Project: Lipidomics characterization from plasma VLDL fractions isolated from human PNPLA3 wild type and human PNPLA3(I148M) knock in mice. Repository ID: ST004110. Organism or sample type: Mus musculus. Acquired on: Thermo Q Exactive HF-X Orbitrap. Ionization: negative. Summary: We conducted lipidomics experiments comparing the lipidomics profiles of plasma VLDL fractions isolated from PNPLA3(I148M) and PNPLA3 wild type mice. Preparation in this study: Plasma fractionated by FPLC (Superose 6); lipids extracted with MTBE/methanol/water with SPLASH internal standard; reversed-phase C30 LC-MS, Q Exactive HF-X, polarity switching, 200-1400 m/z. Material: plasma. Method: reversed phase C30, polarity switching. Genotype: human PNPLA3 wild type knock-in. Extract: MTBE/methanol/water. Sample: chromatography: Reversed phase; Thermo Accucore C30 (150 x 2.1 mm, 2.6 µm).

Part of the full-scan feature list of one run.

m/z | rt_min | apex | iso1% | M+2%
315.082 | 20.14 | 8.9e4 | - | -
372.127 | 20.14 | 7.9e4 | - | -
204.970 | 20.14 | 6.1e4 | - | -
266.910 | 20.15 | 1.1e5 | - | -
510.883 | 20.17 | 8.6e4 | - | -
315.142 | 20.17 | 6.1e4 | - | -
510.498 | 20.18 | 9.8e4 | - | -
249.023 | 20.18 | 9.2e4 | - | -
457.167 | 20.18 | 8.9e4 | - | -
550.945 | 20.18 | 8.1e4 | - | -
231.048 | 20.18 | 8.0e4 | - | -
361.148 | 20.18 | 7.0e4 | - | -
439.889 | 20.20 | 9.3e4 | - | -
597.545 | 20.20 | 8.1e4 | - | -
838.948 | 20.22 | 1.3e5 | - | -
595.568 | 20.22 | 1.1e5 | - | -
798.607 | 20.22 | 1.0e5 | - | -
371.169 | 20.22 | 7.0e4 | - | -
208.072 | 20.22 | 6.1e4 | - | -
230.041 | 20.24 | 9.9e4 | - | -
324.977 | 20.24 | 6.2e4 | - | -
524.513 | 20.25 | 7.5e4 | - | -
566.560 | 20.25 | 6.8e4 | - | -
358.086 | 20.27 | 1.0e5 | - | -
257.125 | 20.27 | 6.0e4 | - | -
569.514 | 20.28 | 1.1e5 | - | -
397.369 | 20.28 | 8.1e4 | - | -
508.894 | 20.28 | 7.5e4 | - | -
506.872 | 20.28 | 7.2e4 | - | -
604.851 | 20.30 | 8.8e4 | - | -
245.989 | 20.30 | 6.7e4 | - | -
586.838 | 20.30 | 6.6e4 | - | -
656.948 | 20.30 | 6.2e4 | - | -
538.926 | 20.31 | 9.3e4 | - | -
342.053 | 20.31 | 9.2e4 | - | -
448.968 | 20.31 | 7.6e4 | - | -
471.405 | 20.31 | 7.5e4 | - | -
552.545 | 20.31 | 7.2e4 | - | -
224.940 | 20.33 | 1.7e5 | - | -
346.997 | 20.33 | 9.9e4 | - | -
247.794 | 20.33 | 8.1e4 | - | -
237.088 | 20.33 | 6.0e4 | - | -
248.945 | 20.34 | 2.2e5 | - | -
514.921 | 20.34 | 9.1e4 | - | -
623.599 | 20.34 | 8.6e4 | - | -
588.835 | 20.34 | 7.8e4 | - | -
294.097 | 20.34 | 6.7e4 | - | -
594.964 | 20.34 | 6.3e4 | - | -
556.871 | 20.37 | 7.6e4 | - | -
204.970 | 20.37 | 7.4e4 | - | -
341.158 | 20.37 | 6.5e4 | - | -
301.528 | 20.39 | 7.6e4 | - | -
225.897 | 20.40 | 1.5e5 | - | -
367.907 | 20.40 | 1.3e5 | - | -
317.966 | 20.40 | 1.1e5 | - | -
411.385 | 20.40 | 1.0e5 | - | -
390.870 | 20.40 | 6.3e4 | - | -
344.091 | 20.41 | 8.9e4 | - | -
574.885 | 20.41 | 8.6e4 | - | -
286.116 | 20.41 | 8.3e4 | - | -
442.895 | 20.43 | 9.1e4 | - | -
510.497 | 20.43 | 6.0e4 | - | -
294.179 | 20.44 | 1.2e5 | - | -
793.629 | 20.44 | 9.3e4 | - | -
244.107 | 20.44 | 8.9e4 | - | -
385.134 | 20.44 | 5.9e4 | - | -
468.451 | 20.46 | 8.2e4 | - | -
594.963 | 20.46 | 8.0e4 | - | -
737.581 | 20.46 | 6.7e4 | - | -
374.907 | 20.47 | 1.0e5 | - | -
457.389 | 20.47 | 9.9e4 | - | -
396.891 | 20.47 | 9.6e4 | - | -
570.517 | 20.47 | 7.8e4 | - | -
460.891 | 20.47 | 7.7e4 | - | -
504.878 | 20.47 | 7.3e4 | - | -
471.405 | 20.47 | 6.7e4 | - | -
357.229 | 20.47 | 6.7e4 | - | -
713.620 | 20.47 | 6.3e4 | - | -
538.861 | 20.49 | 2.6e5 | - | -
384.083 | 20.49 | 9.1e4 | - | -
854.962 | 20.49 | 8.9e4 | - | -
457.167 | 20.49 | 8.6e4 | - | -
492.856 | 20.49 | 8.4e4 | - | -
568.892 | 20.49 | 7.5e4 | - | -
276.104 | 20.49 | 6.0e4 | - | -
535.935 | 20.49 | 5.9e4 | - | -
514.894 | 20.50 | 8.6e4 | - | -
346.998 | 20.50 | 7.4e4 | - | -
995.879 | 20.52 | 1.3e5 | - | -
315.082 | 20.52 | 8.4e4 | - | -
696.659 | 20.52 | 8.0e4 | - | -
668.628 | 20.52 | 7.9e4 | - | -
281.943 | 20.52 | 7.7e4 | - | -
635.636 | 20.52 | 7.4e4 | - | -
588.835 | 20.52 | 7.1e4 | - | -
556.872 | 20.52 | 7.1e4 | - | -
597.545 | 20.53 | 8.9e4 | - | -
508.894 | 20.53 | 8.4e4 | - | -
243.060 | 20.55 | 1.2e5 | - | -
586.838 | 20.55 | 1.1e5 | - | -
